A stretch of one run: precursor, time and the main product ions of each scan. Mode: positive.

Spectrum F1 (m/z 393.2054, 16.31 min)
102.0479: 6.46
170.0019: 6.62
175.1078: 6.79
200.7795: 8.40
207.0262: 7.11
240.0492: 7.92
246.1407: 6.46
247.8673: 8.40
250.1803: 7.43
251.1779: 15.50
275.8553: 6.79
297.2353: 8.40
327.9065: 8.40
328.1011: 8.07
362.9215: 9.86
375.2977: 21.97
376.3040: 14.22
393.2097: 100.00

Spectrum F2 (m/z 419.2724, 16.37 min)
64.9991: 6.65
127.1494: 9.45
147.0475: 8.58
150.1067: 6.30
180.0060: 6.83
202.1750: 6.30
221.1688: 6.13
257.1493: 7.71
306.8997: 6.48
344.1184: 7.71
347.8798: 6.48
349.1777: 12.61
350.2597: 6.65
363.1829: 7.53
399.2507: 7.53
400.1181: 6.30
417.2974: 7.18
419.2772: 100.00

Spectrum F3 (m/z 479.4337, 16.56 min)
69.9737: 5.94
125.1083: 8.98
139.0923: 6.48
161.1289: 6.08
169.0767: 7.40
178.9103: 6.21
225.1444: 14.93
228.1735: 6.48
277.0930: 6.08
321.3268: 10.96
399.0919: 6.48
421.3659: 10.17
422.3645: 9.38
431.7660: 6.08
461.4290: 84.42
462.4301: 25.76
477.3134: 7.79
479.4386: 100.00

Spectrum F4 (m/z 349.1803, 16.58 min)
65.0199: 2.10
150.0912: 3.78
152.9633: 1.87
165.1120: 10.11
180.0980: 2.86
192.0964: 1.79
194.1144: 24.29
195.9048: 1.91
210.1089: 3.20
210.2428: 1.91
281.3261: 1.95
306.2422: 3.81
315.6640: 1.95
317.2041: 2.25
317.2928: 2.06
326.6889: 1.95
346.3406: 1.83
349.1838: 100.00

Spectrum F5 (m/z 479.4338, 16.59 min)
154.0557: 6.29
160.0768: 4.22
178.2132: 4.32
197.1772: 4.50
225.1424: 17.26
264.7559: 4.88
321.3258: 6.48
419.9123: 4.22
421.3622: 7.51
422.3598: 5.82
441.2962: 6.38
461.4272: 40.43
462.4288: 21.39
463.1683: 5.16
463.4510: 6.38
475.2004: 4.97
477.4239: 6.00
479.4370: 100.00

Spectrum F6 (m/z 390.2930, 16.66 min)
112.9377: 14.71
146.8473: 12.61
165.0532: 11.71
184.8911: 10.81
247.8829: 14.11
269.2474: 18.62
275.8848: 15.32
278.9047: 11.11
290.2085: 11.11
307.9572: 10.51
313.2044: 10.81
322.6833: 12.61
329.1725: 11.11
347.3158: 14.42
371.2609: 15.61
379.8350: 12.31
386.8022: 12.31
390.2951: 100.00

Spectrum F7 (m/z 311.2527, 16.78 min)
48.0637: 2.13
129.9839: 2.23
148.1308: 2.18
184.9259: 2.53
185.1236: 2.23
212.7584: 2.28
221.1482: 2.48
224.0583: 2.87
235.8187: 2.13
255.1490: 2.48
273.1216: 2.28
292.3078: 2.18
297.3005: 2.43
298.3309: 2.58
308.2508: 2.58
309.1309: 4.36
309.2047: 20.07
311.2544: 100.00

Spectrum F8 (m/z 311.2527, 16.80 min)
82.0807: 1.51
125.9291: 1.58
140.0255: 1.33
164.8077: 1.33
185.1477: 1.45
204.8608: 1.42
210.2024: 1.48
233.7994: 1.33
246.1934: 1.82
249.7852: 1.58
261.0705: 1.42
293.8817: 1.36
298.3649: 1.36
303.2459: 1.85
309.1298: 6.98
309.2032: 32.57
311.2547: 100.00

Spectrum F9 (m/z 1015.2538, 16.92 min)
173.0208: 19.69
187.0359: 61.52
188.0415: 6.44
205.0491: 6.73
337.0672: 12.59
519.1254: 100.00
520.1296: 27.47
521.1320: 4.29

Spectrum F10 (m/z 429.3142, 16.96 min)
158.9621: 8.41
187.9914: 7.62
222.2593: 8.89
226.9481: 8.41
227.1445: 6.51
236.1120: 7.93
248.8802: 7.14
293.2066: 7.78
294.9746: 6.98
321.7725: 8.09
323.2340: 8.25
325.2194: 6.51
329.2455: 6.67
330.1734: 8.25
330.2421: 7.30
387.0095: 7.78
427.4217: 6.67
429.3143: 100.00

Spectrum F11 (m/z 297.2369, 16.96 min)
109.0523: 9.12
123.0490: 7.42
151.0347: 7.11
166.0544: 6.80
181.0890: 7.11
205.0119: 8.34
206.0391: 8.04
210.9505: 6.96
212.9702: 6.49
228.9818: 7.57
232.0043: 7.26
232.7963: 6.18
239.1612: 6.96
243.1364: 7.57
257.2354: 6.34
281.0493: 13.29
283.2055: 6.03
297.2398: 100.00

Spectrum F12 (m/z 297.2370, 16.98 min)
58.0729: 4.96
80.0346: 5.39
151.1182: 4.43
158.9652: 4.75
164.8746: 4.01
165.0581: 12.99
209.0387: 4.43
226.9892: 4.43
239.0280: 5.17
240.9600: 4.01
241.0033: 4.22
246.9816: 5.07
269.7020: 4.54
275.7134: 5.39
280.0164: 5.17
281.2401: 4.43
282.0049: 4.43
297.2392: 100.00

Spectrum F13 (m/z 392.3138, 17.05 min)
109.0666: 31.50
158.0985: 42.47
187.9529: 32.88
192.1012: 34.26
207.1598: 71.23
236.1652: 84.24
247.1934: 31.50
251.1646: 33.56
264.1949: 46.58
276.1976: 82.22
277.1960: 58.89
320.0922: 33.56
334.2685: 36.99
363.2770: 32.88
374.2981: 100.00
375.3087: 45.22
379.3068: 31.50
390.2374: 31.50

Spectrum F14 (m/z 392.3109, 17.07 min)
105.9346: 14.71
131.0870: 16.35
197.1862: 13.40
207.1561: 39.21
208.1551: 14.38
217.2003: 15.36
222.1502: 13.40
223.1480: 14.38
226.1672: 15.03
234.1822: 14.71
237.1628: 14.38
276.1937: 48.68
277.1961: 14.38
285.0078: 15.03
354.1451: 14.38
374.3083: 15.03
375.3062: 18.96
392.3167: 100.00

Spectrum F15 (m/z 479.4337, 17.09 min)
173.0787: 35.59
207.0900: 20.51
232.1359: 25.53
256.2799: 20.93
296.2560: 22.61
303.2337: 22.61
321.3298: 34.74
354.7905: 25.53
421.3617: 28.87
424.3787: 33.89
440.2332: 21.77
461.4298: 100.00
462.4321: 64.02
463.4334: 40.60
464.4311: 21.35
477.3165: 44.36
477.3606: 38.08
477.4293: 47.30

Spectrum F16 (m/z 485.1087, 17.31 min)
253.0064: 3.34
265.0207: 3.07
268.1794: 3.81
275.1073: 3.01
290.2988: 3.14
302.1887: 3.54
321.1678: 2.87
370.9335: 2.94
383.0636: 2.94
429.6531: 3.01
453.8930: 3.01
469.8600: 2.87
482.2870: 5.48
482.3336: 6.08
482.4065: 3.14
482.7872: 5.61
483.3586: 5.14
485.1121: 100.00

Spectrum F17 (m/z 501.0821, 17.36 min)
218.1153: 8.37
226.9487: 27.54
242.0818: 11.83
273.2655: 9.39
345.8476: 10.41
352.9084: 11.43
389.8294: 9.80
413.2176: 8.78
422.9720: 11.22
426.2982: 10.00
437.2204: 8.57
466.3384: 10.82
470.0464: 10.41
477.8717: 10.61
482.9058: 11.83
498.2729: 8.78
499.3083: 10.00
501.0854: 100.00

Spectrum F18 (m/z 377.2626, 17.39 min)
93.0163: 4.37
123.0866: 5.39
149.1523: 4.57
157.0944: 5.89
173.0751: 4.47
175.9515: 5.59
177.1124: 5.18
211.1906: 4.57
235.1344: 4.68
279.7196: 4.68
285.3029: 4.47
309.9337: 5.39
329.7325: 5.39
356.2749: 4.88
374.3039: 5.69
375.2895: 7.32
375.3182: 11.89
377.2667: 100.00

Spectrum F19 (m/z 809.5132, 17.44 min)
150.1311: 72.22
158.9584: 56.93
184.8853: 54.18
226.9566: 63.87
268.9405: 68.05
287.1819: 59.73
346.8337: 66.67
374.3019: 80.54
423.3374: 54.18
426.8295: 69.43
469.1935: 56.93
537.8557: 58.31
605.8875: 54.18
611.4706: 56.93
626.0854: 62.49
647.4347: 66.67
805.5901: 51.38
807.5742: 100.00

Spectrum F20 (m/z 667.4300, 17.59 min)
104.9880: 7.79
158.9634: 9.09
232.0802: 7.79
311.2639: 9.09
311.2911: 7.79
315.2083: 7.79
329.2487: 7.98
378.2708: 8.91
394.0974: 12.24
530.2802: 8.16
599.4468: 100.00
600.4466: 46.75
601.0129: 8.35
621.4366: 10.02
629.0171: 8.91
664.4593: 12.61
665.4413: 9.65
667.4285: 9.28

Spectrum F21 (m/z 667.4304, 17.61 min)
175.1679: 6.36
311.2343: 6.36
320.8796: 7.81
443.4766: 5.92
539.4713: 6.21
592.4983: 6.50
599.4492: 100.00
599.7485: 5.78
600.4483: 70.65
601.4534: 14.45
603.3956: 6.07
607.3666: 9.39
608.4658: 6.07
621.4233: 11.27
622.4208: 6.79
636.3900: 6.36
664.4667: 10.55
665.4547: 12.57

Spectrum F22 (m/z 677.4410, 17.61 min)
158.9630: 7.63
173.0093: 10.64
189.1581: 8.84
190.0378: 10.24
200.9538: 7.63
226.9533: 12.85
267.1282: 7.83
273.1932: 9.44
325.0178: 7.63
337.2115: 8.03
400.2486: 7.83
455.1881: 8.44
472.8947: 7.83
476.9412: 8.23
514.5306: 8.44
633.4412: 8.44
635.3762: 8.23
677.4442: 100.00

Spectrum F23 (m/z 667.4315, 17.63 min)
107.0906: 6.05
198.9527: 6.05
235.1216: 5.22
283.2524: 5.10
328.8468: 7.12
329.2475: 5.22
386.2573: 5.58
399.3650: 6.05
459.3973: 5.22
599.0613: 6.88
599.4478: 100.00
599.5687: 5.10
600.4546: 29.05
601.4545: 16.02
621.4329: 18.98
622.4279: 11.98
636.3999: 5.10
667.4269: 5.46

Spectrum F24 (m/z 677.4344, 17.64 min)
172.9726: 7.27
271.1278: 7.62
307.2059: 7.45
337.1931: 14.37
374.3150: 7.45
451.3109: 9.05
470.8752: 8.51
484.2801: 9.58
519.4514: 7.45
581.0768: 9.75
633.3940: 13.12
635.3817: 10.99
636.3883: 7.45
642.9034: 8.15
645.4899: 7.98
675.5033: 10.46
675.6213: 12.94
677.4393: 100.00

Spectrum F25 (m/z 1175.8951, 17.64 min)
226.9555: 7.06
599.4490: 100.00
600.4500: 31.32
601.4523: 10.10
602.4576: 5.87

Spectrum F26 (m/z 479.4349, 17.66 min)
125.1099: 10.16
153.0890: 9.05
309.2194: 9.27
321.3268: 9.27
323.8464: 9.71
345.2426: 21.63
363.2741: 9.94
421.3589: 26.05
422.3581: 9.71
424.3783: 10.16
461.4347: 33.11
462.4348: 13.68
463.4192: 12.14
464.4191: 9.05
476.8056: 8.83
476.9789: 10.60
477.4238: 12.59
479.4389: 100.00

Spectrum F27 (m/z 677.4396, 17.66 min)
142.8875: 7.65
158.9885: 7.33
171.0050: 8.14
176.9721: 7.49
279.1641: 7.65
307.1858: 7.82
337.1319: 7.65
421.3538: 7.00
599.4382: 7.00
606.6326: 7.17
612.8940: 7.82
632.3813: 11.24
632.4313: 9.28
633.3783: 14.49
634.2796: 7.00
634.4020: 12.38
675.6633: 8.63
677.4479: 100.00

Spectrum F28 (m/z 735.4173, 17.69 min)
173.0778: 8.32
305.2007: 8.64
322.2689: 7.38
363.9345: 7.69
370.1307: 8.48
373.1811: 8.16
374.3085: 7.06
475.3929: 8.32
476.3690: 7.54
487.3216: 7.38
550.2790: 8.01
599.4515: 100.00
600.4479: 21.97
601.4551: 10.52
663.7268: 7.85
666.0978: 7.69
718.5410: 7.69
733.2928: 9.42

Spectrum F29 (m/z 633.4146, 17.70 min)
153.0516: 8.48
158.9560: 6.74
168.9985: 11.42
226.9472: 11.07
239.0072: 7.09
270.9967: 7.44
399.2535: 7.96
430.9005: 7.09
430.9351: 7.27
434.9506: 9.52
457.2581: 6.23
510.2998: 6.74
511.3209: 6.74
553.4986: 6.92
561.6667: 6.92
585.1810: 9.00
630.5604: 10.90
633.4182: 100.00

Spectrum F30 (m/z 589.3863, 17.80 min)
116.0550: 6.66
158.9703: 4.93
173.0753: 12.92
184.8899: 5.19
202.0950: 6.39
250.1652: 5.19
317.1642: 5.99
335.2621: 5.33
355.0591: 5.46
421.2131: 5.19
441.3158: 5.33
454.1731: 5.99
455.3020: 5.06
555.8344: 12.51
582.3384: 5.33
587.3616: 7.59
587.5437: 9.19
589.3905: 100.00

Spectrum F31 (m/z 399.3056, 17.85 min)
182.8451: 7.89
183.0847: 9.21
199.2398: 10.96
232.9879: 9.21
252.9379: 8.11
255.1935: 10.53
283.2661: 9.87
284.2719: 10.09
285.2493: 8.77
299.2116: 8.11
347.2418: 9.65
361.3080: 9.21
362.3946: 8.33
379.3078: 9.43
390.9746: 11.40
396.4283: 9.43
397.2894: 14.48
399.3083: 100.00

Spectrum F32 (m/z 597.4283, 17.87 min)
173.0828: 3.42
174.0819: 2.80
226.8163: 2.86
226.9517: 2.99
238.0518: 3.11
294.9369: 2.93
321.2224: 2.80
363.4254: 3.11
397.2538: 3.67
408.4697: 3.61
435.3999: 2.99
475.4001: 2.86
501.4420: 3.05
533.3367: 3.23
534.3300: 3.23
545.9030: 3.80
595.3822: 4.23
597.4351: 100.00

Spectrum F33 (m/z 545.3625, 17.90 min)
173.0728: 6.51
270.9876: 7.32
319.1997: 7.72
345.9077: 7.32
357.1846: 10.36
475.4178: 7.32
476.4121: 7.72
528.4577: 7.93
531.4363: 6.71
531.5093: 9.75
537.3619: 8.13
542.1166: 14.03
542.3290: 8.13
542.4861: 7.12
543.1157: 11.99
543.3527: 6.51
543.4507: 8.13
545.3644: 100.00

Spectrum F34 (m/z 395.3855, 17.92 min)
95.0858: 5.71
95.9514: 4.76
121.0989: 5.24
147.1156: 5.71
151.1502: 6.31
191.1902: 6.43
225.1059: 5.12
226.9551: 5.12
235.2878: 5.83
241.2633: 5.95
247.2542: 6.43
293.8965: 5.12
301.2713: 5.24
329.2399: 8.09
373.2321: 6.31
377.3788: 12.50
393.2097: 100.00
393.2892: 6.79

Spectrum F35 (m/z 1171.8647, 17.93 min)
597.4342: 100.00
598.4393: 39.92
599.4479: 12.09

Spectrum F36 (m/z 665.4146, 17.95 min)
104.9941: 9.19
165.0071: 6.35
226.9350: 8.86
264.1443: 6.13
336.9270: 5.79
371.8246: 5.45
383.1608: 9.42
385.9100: 5.33
436.3931: 5.22
473.4927: 5.22
495.2645: 13.17
530.8668: 5.56
597.4299: 100.00
598.4384: 35.64
599.4538: 18.51
619.4108: 10.78
663.4133: 8.06
663.4542: 7.83

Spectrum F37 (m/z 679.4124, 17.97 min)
115.0860: 6.60
158.9606: 7.18
169.0219: 7.33
226.9569: 6.60
323.1826: 6.89
368.2292: 6.60
375.0434: 8.21
427.2359: 6.74
455.3242: 6.60
515.5698: 7.48
597.4301: 9.39
600.3777: 7.04
608.5790: 7.04
613.3657: 6.89
643.3985: 6.89
660.5192: 8.21
677.4437: 24.93
679.4177: 100.00

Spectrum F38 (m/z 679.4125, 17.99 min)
132.9847: 2.31
146.1147: 2.26
226.9541: 3.70
227.2178: 2.45
244.1612: 2.69
309.0717: 3.27
312.2852: 2.11
358.9503: 2.59
363.2467: 2.26
397.0180: 2.50
427.2441: 2.26
456.2505: 2.69
496.9501: 2.40
552.8438: 2.31
659.2410: 2.31
677.4338: 10.28
677.6309: 3.94
679.4196: 100.00

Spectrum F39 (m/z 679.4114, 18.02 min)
146.1141: 16.66
147.1221: 9.88
187.0209: 8.72
219.1750: 9.11
223.1293: 10.47
226.9540: 8.72
332.9127: 11.05
362.9183: 8.53
365.1307: 8.92
400.9061: 9.30
496.2539: 10.66
541.9106: 8.72
614.3275: 9.11
634.3736: 8.92
675.5608: 8.53
676.5616: 8.92
677.4391: 16.28
679.4170: 100.00

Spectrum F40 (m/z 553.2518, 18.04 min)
145.1280: 9.23
183.1171: 8.29
225.2129: 7.53
261.1321: 9.23
293.1900: 7.53
299.2053: 9.42
300.2007: 14.12
330.1848: 8.66
358.2842: 9.79
387.1393: 9.61
419.2038: 8.29
431.1956: 8.10
481.7928: 7.53
509.3402: 9.23
509.3981: 7.53
512.1379: 9.23
518.3272: 7.53
553.2556: 100.00

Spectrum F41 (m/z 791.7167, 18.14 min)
156.0781: 11.46
158.9683: 9.69
177.0116: 9.69
226.9525: 15.61
285.1749: 10.67
371.1686: 10.87
436.4221: 10.08
502.9317: 8.70
567.8546: 8.70
659.2950: 11.27
692.4000: 8.70
721.8730: 9.09
746.1970: 9.29
747.9868: 11.07
750.8909: 8.50
772.9368: 8.89
789.4601: 11.27
791.7224: 100.00

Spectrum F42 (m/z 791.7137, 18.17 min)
197.9774: 8.26
203.0305: 7.95
211.9664: 10.13
226.9573: 7.48
299.2837: 7.01
311.8567: 8.10
375.4102: 7.17
376.3173: 11.52
377.3229: 8.57
381.2558: 6.85
438.1329: 7.01
447.9062: 7.48
507.3739: 10.44
548.3380: 7.63
582.1484: 7.01
756.3167: 7.95
788.6123: 7.63
791.7247: 100.00

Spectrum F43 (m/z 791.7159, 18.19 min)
158.9605: 7.04
158.9856: 7.20
162.9424: 8.80
174.9413: 9.28
217.1026: 6.88
313.2705: 6.40
339.2392: 7.20
380.2802: 6.72
424.8077: 6.88
437.1743: 6.72
437.3474: 11.20
507.2985: 8.96
515.9174: 7.20
530.4348: 6.24
561.3885: 7.04
687.6150: 8.00
733.6732: 6.24
791.7180: 100.00

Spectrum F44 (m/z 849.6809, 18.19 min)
130.0856: 4.07
193.9122: 4.34
205.1027: 4.07
226.9575: 5.16
264.8915: 4.34
271.2589: 4.71
280.1918: 4.16
398.3275: 4.53
421.0952: 4.25
436.3386: 100.00
436.4130: 5.79
437.3455: 23.44
438.3436: 7.33
449.2836: 4.16
610.9228: 4.53
723.6374: 4.53
802.8844: 4.80
846.3228: 4.43

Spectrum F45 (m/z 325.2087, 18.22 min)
140.1027: 7.15
173.0769: 7.51
221.9854: 10.20
267.2739: 7.15
280.1279: 6.26
285.9709: 7.34
292.2314: 6.26
303.3001: 6.62
323.1074: 7.15
325.2094: 100.00

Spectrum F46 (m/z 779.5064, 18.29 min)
152.8578: 13.89
182.9555: 7.89
184.0798: 20.24
226.9476: 9.44
406.3333: 7.55
502.3525: 7.55
506.2769: 8.40
519.2910: 9.44
586.6865: 7.89
616.8328: 8.23
681.5716: 9.44
715.5035: 7.55
716.5634: 11.66
739.5477: 8.92
775.5337: 26.07
776.5449: 22.13
777.5467: 9.44
779.5145: 100.00

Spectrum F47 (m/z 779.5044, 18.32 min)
158.9583: 9.88
184.0740: 45.53
302.7021: 10.85
308.2540: 8.33
345.2379: 8.14
364.2646: 9.11
375.2175: 10.27
430.9099: 8.72
439.2168: 8.53
439.3086: 8.53
497.3090: 10.08
519.2858: 10.85
690.6104: 10.27
727.6932: 11.24
775.5274: 22.49
776.5316: 27.71
777.5436: 16.09
779.5079: 100.00

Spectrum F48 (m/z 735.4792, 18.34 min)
158.9708: 6.60
162.1140: 7.03
226.9514: 6.32
265.9555: 6.46
290.7442: 6.32
294.0283: 7.59
398.9163: 6.04
430.9201: 10.11
474.3744: 15.03
481.3551: 6.74
482.4124: 6.18
498.3847: 10.25
602.9119: 6.88
716.5459: 8.01
718.5718: 6.46
721.4397: 6.32
733.6124: 6.18
735.4872: 100.00

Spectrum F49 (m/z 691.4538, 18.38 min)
90.9793: 13.27
129.9859: 11.22
135.0052: 11.22
226.9614: 11.83
232.1557: 10.00
256.2050: 9.39
303.1486: 9.59
326.2140: 10.61
456.3229: 9.59
474.3197: 9.59
569.4250: 9.59
573.5168: 11.83
632.5903: 11.22
672.6042: 11.43
673.6330: 12.45
674.6144: 11.02
674.6693: 13.27
691.4611: 100.00

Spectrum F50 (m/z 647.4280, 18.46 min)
133.0645: 6.24
155.9630: 5.72
162.9113: 5.46
175.9557: 5.59
184.8842: 5.59
226.9523: 6.50
264.8550: 5.59
265.1660: 5.20
294.9311: 6.76
341.3198: 7.41
353.0793: 5.33
377.3504: 5.46
400.6972: 5.33
429.2977: 5.20
434.3476: 6.37
443.8733: 6.50
512.7110: 6.63
647.4308: 100.00

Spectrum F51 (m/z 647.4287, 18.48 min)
101.9271: 3.67
226.9494: 8.78
294.9389: 5.05
304.9707: 3.46
376.3114: 7.81
377.9399: 3.53
495.2614: 4.01
519.0919: 3.59
545.7770: 3.80
574.2941: 3.59
581.1686: 4.22
625.4274: 4.57
643.4392: 3.32
644.4149: 3.67
644.5273: 5.53
644.6022: 3.39
645.4894: 4.29
647.4347: 100.00

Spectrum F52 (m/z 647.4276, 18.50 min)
92.8973: 3.82
158.9633: 3.61
174.9364: 5.19
217.1023: 4.04
226.9498: 10.61
294.9360: 3.46
371.1533: 3.68
376.3235: 3.46
442.8665: 5.05
446.8956: 3.46
579.8981: 5.12
601.4384: 4.62
644.3709: 5.12
644.4952: 4.69
644.5358: 3.97
645.3879: 3.61
645.5780: 6.64
647.4340: 100.00

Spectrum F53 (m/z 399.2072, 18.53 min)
49.0121: 2.24
49.9332: 1.97
129.9883: 2.50
169.0195: 2.02
173.0749: 2.33
195.1366: 1.97
197.9850: 2.33
211.1527: 2.02
243.0710: 2.11
262.1520: 2.02
265.9565: 5.13
329.2389: 3.95
383.2751: 2.28
394.3025: 2.19
396.3293: 2.37
397.2986: 2.24
397.3330: 6.05
399.2109: 100.00

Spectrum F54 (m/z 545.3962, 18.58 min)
129.9861: 5.76
133.0676: 5.41
150.0604: 5.53
185.9015: 6.35
221.0682: 5.18
226.9574: 4.94
231.1655: 4.82
337.2029: 5.65
337.2489: 5.76
339.6875: 5.29
436.0983: 4.94
454.2598: 5.29
481.3819: 5.41
507.3698: 6.23
508.3860: 7.41
542.1144: 6.47
543.4332: 6.00
545.4005: 100.00

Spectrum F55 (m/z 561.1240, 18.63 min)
559.1299: 100.00
559.3789: 85.50
561.1307: 29.57

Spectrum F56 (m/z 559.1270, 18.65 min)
177.1097: 1.04
202.0986: 1.12
217.1147: 0.99
226.9543: 1.16
231.9256: 1.06
281.2929: 1.10
373.1024: 1.50
399.1751: 1.04
399.3819: 0.99
419.3214: 1.06
459.8593: 0.99
493.1603: 0.99
508.7064: 1.25
514.8524: 1.10
543.2234: 1.08
556.3376: 1.10
556.8638: 1.35
559.1332: 100.00

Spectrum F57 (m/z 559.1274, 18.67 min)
180.1074: 1.47
226.9512: 2.08
334.9207: 1.63
373.1046: 2.30
378.4396: 1.50
390.4667: 1.60
416.3026: 1.53
444.4713: 1.63
454.2170: 1.47
462.3422: 1.50
474.1339: 1.53
504.2896: 1.66
512.0920: 1.76
530.4817: 1.66
555.0603: 1.88
556.0126: 1.85
556.5055: 1.50
559.1317: 100.00

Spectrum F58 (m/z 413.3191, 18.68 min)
107.0640: 12.14
199.0009: 8.39
239.2448: 8.17
249.1063: 9.05
255.1615: 7.73
277.0661: 11.26
317.2933: 8.83
333.9744: 8.83
345.9001: 10.16
349.1785: 8.61
371.1663: 16.55
372.0051: 8.61
373.3345: 10.82
393.3035: 9.94
394.3304: 10.16
411.1290: 11.48
411.3187: 7.95
413.3218: 100.00

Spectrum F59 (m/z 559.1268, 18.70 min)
158.9603: 5.80
167.0839: 4.99
173.0744: 4.68
217.1138: 4.48
276.9326: 4.48
278.2159: 4.58
340.7728: 4.58
357.1395: 4.58
388.7407: 6.11
400.3753: 6.11
432.2025: 5.40
432.4259: 5.29
449.2577: 4.68
458.2882: 4.79
527.2941: 4.58
539.4056: 4.48
556.8558: 5.40
559.1290: 100.00

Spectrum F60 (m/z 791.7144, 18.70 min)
226.9508: 8.77
294.9381: 3.41
306.8985: 3.49
309.1411: 3.25
362.9253: 9.10
378.3570: 3.41
419.2424: 3.74
492.7563: 3.33
498.9210: 3.66
500.8567: 3.74
523.8310: 4.14
555.3491: 4.55
586.3798: 3.33
620.3938: 3.98
620.5326: 3.33
633.4852: 4.55
788.4830: 3.49
791.7194: 100.00

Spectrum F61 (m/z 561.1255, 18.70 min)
173.0823: 6.17
217.1109: 6.31
276.7969: 6.17
310.3075: 6.45
337.1414: 6.04
406.9051: 6.59
408.3678: 6.04
426.4907: 6.72
449.5150: 7.68
456.8322: 6.17
518.4152: 6.45
533.3488: 6.17
556.8370: 6.59
558.4590: 6.04
559.1268: 100.00
559.3796: 49.39
559.4956: 7.68
561.1315: 40.19

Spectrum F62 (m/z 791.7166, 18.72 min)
150.0915: 3.18
184.8846: 2.53
226.9502: 8.39
265.9450: 2.68
294.9463: 4.29
315.2248: 2.32
362.9352: 2.48
384.3035: 2.37
408.3086: 3.64
430.9139: 4.04
432.8069: 2.43
498.9033: 3.03
553.4560: 2.53
566.9047: 2.48
772.4974: 2.37
787.9301: 2.37
789.7177: 3.18
791.7202: 100.00

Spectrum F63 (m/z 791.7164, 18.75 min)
150.0888: 5.63
220.1690: 4.93
221.1741: 13.88
222.1813: 5.01
226.9496: 6.02
236.1612: 19.58
248.1640: 8.40
250.0991: 5.01
250.1306: 4.39
250.1767: 51.12
251.1767: 9.56
266.1693: 14.42
270.9833: 4.32
362.3071: 6.48
408.3066: 69.63
409.3103: 13.81
722.5606: 4.32
791.7194: 100.00

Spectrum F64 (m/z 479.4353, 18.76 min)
206.1498: 13.90
221.1727: 25.90
222.1779: 20.07
225.1427: 15.95
236.1602: 20.07
237.1582: 12.79
250.1751: 33.81
321.3248: 17.85
345.7213: 9.80
362.3050: 19.12
406.2941: 11.22
409.3059: 15.64
410.3185: 11.85
421.3530: 11.85
422.3580: 17.69
461.4243: 34.28
462.3491: 10.27
479.4411: 100.00

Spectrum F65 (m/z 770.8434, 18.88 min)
158.9636: 30.83
172.1165: 10.14
226.9499: 100.00
258.2499: 9.94
294.9901: 10.35
309.1336: 10.55
353.9291: 11.77
362.9291: 16.64
430.9142: 25.76
498.3081: 14.81
498.9098: 26.56
566.8837: 17.24
601.1921: 8.92
634.8888: 14.81
702.8466: 11.97
766.8947: 9.53
768.5574: 16.83
769.1285: 8.92

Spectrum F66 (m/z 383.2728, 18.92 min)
100.9447: 6.96
141.1768: 6.96
157.0141: 6.96
182.2044: 10.06
273.2489: 6.96
335.7873: 8.70
337.9828: 6.96
339.2683: 8.51
381.2276: 8.51
381.2646: 5.22
383.2768: 100.00

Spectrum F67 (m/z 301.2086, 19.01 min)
165.1726: 7.91
185.8843: 7.75
188.0205: 6.65
192.1199: 6.49
195.1303: 6.49
199.0477: 6.33
216.2112: 5.54
216.9787: 6.17
259.2523: 6.81
260.1376: 8.39
267.9641: 7.28
283.1701: 6.96
285.1233: 8.07
299.1639: 5.70
299.1989: 7.28
301.2094: 100.00

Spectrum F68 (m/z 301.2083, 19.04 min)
133.0866: 4.54
139.1484: 2.84
147.8352: 2.66
158.9833: 3.39
184.8915: 3.63
195.1367: 3.33
203.1608: 2.90
214.1131: 3.09
232.9857: 4.11
241.9924: 3.09
258.2594: 2.60
283.1740: 5.63
284.1776: 3.99
296.2646: 2.78
298.6985: 2.78
299.1148: 3.09
299.3426: 2.78
301.2122: 100.00

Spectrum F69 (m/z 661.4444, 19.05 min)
173.0723: 17.20
209.0929: 11.24
217.1045: 13.31
270.8891: 10.09
302.2243: 18.12
407.3562: 12.84
493.3058: 10.55
507.3916: 10.55
518.3262: 11.69
560.4940: 10.32
585.3604: 11.24
634.7401: 11.93
646.6061: 14.90
658.4467: 11.01
658.5551: 17.20
659.4775: 12.16
659.5245: 10.32
661.4477: 100.00

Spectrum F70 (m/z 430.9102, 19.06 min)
52.0292: 6.39
84.8737: 6.50
133.0902: 5.72
136.9850: 6.16
158.9611: 23.10
172.8365: 5.27
217.0468: 6.28
226.9507: 100.00
227.9545: 8.63
249.8069: 5.49
282.1877: 5.38
359.9200: 6.28
387.1224: 5.38
410.3256: 5.49
412.2065: 5.94
428.3040: 15.92
429.3004: 9.98
429.3313: 9.75

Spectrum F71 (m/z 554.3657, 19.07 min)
130.9862: 8.47
153.0049: 8.29
173.0757: 17.68
231.1014: 8.11
265.9682: 8.29
298.9251: 8.47
301.2066: 18.79
302.2170: 8.84
420.8708: 12.71
427.6637: 8.47
456.3235: 12.34
459.3506: 8.47
467.4610: 8.29
472.0508: 10.68
542.2347: 9.02
551.1182: 8.84
551.9039: 8.84
554.3739: 100.00

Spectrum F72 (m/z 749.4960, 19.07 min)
138.0516: 6.21
216.8973: 6.66
217.1054: 11.98
226.9543: 15.69
295.9423: 6.21
437.1837: 6.66
451.1673: 8.58
456.3354: 6.95
474.9225: 6.66
481.3807: 6.51
488.3578: 6.51
492.2978: 7.40
509.4194: 8.43
540.8915: 6.51
613.3311: 7.25
681.4291: 7.10
747.6835: 7.54
749.4950: 100.00

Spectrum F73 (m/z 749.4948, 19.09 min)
158.9605: 5.19
166.1225: 5.67
180.9538: 5.79
217.1053: 7.96
222.1658: 7.12
226.9480: 17.97
265.9453: 5.79
268.9580: 6.15
270.9743: 5.31
437.8507: 5.31
513.8375: 6.76
531.2621: 5.67
546.1458: 5.55
547.9333: 6.03
576.3721: 7.96
595.2938: 5.79
720.4678: 5.67
749.4958: 100.00

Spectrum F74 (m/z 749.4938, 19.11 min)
200.8762: 5.31
200.9523: 5.99
226.9476: 9.27
337.1350: 5.08
343.3254: 5.87
407.3285: 5.31
437.1700: 5.31
444.9625: 4.75
446.8790: 5.31
463.3185: 5.31
482.9286: 4.75
493.4120: 5.08
613.4694: 4.97
677.8853: 4.75
737.4736: 5.20
746.5547: 7.68
747.6218: 4.75
749.4952: 100.00

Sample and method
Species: Peltigera hymenina (lichen)
Instrument: maXis
This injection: method: UHPLC C18, Maxis Q-TOF, positive ESI; material: lichen surface scrape; extract: 50:50 acetonitrile/water
Study: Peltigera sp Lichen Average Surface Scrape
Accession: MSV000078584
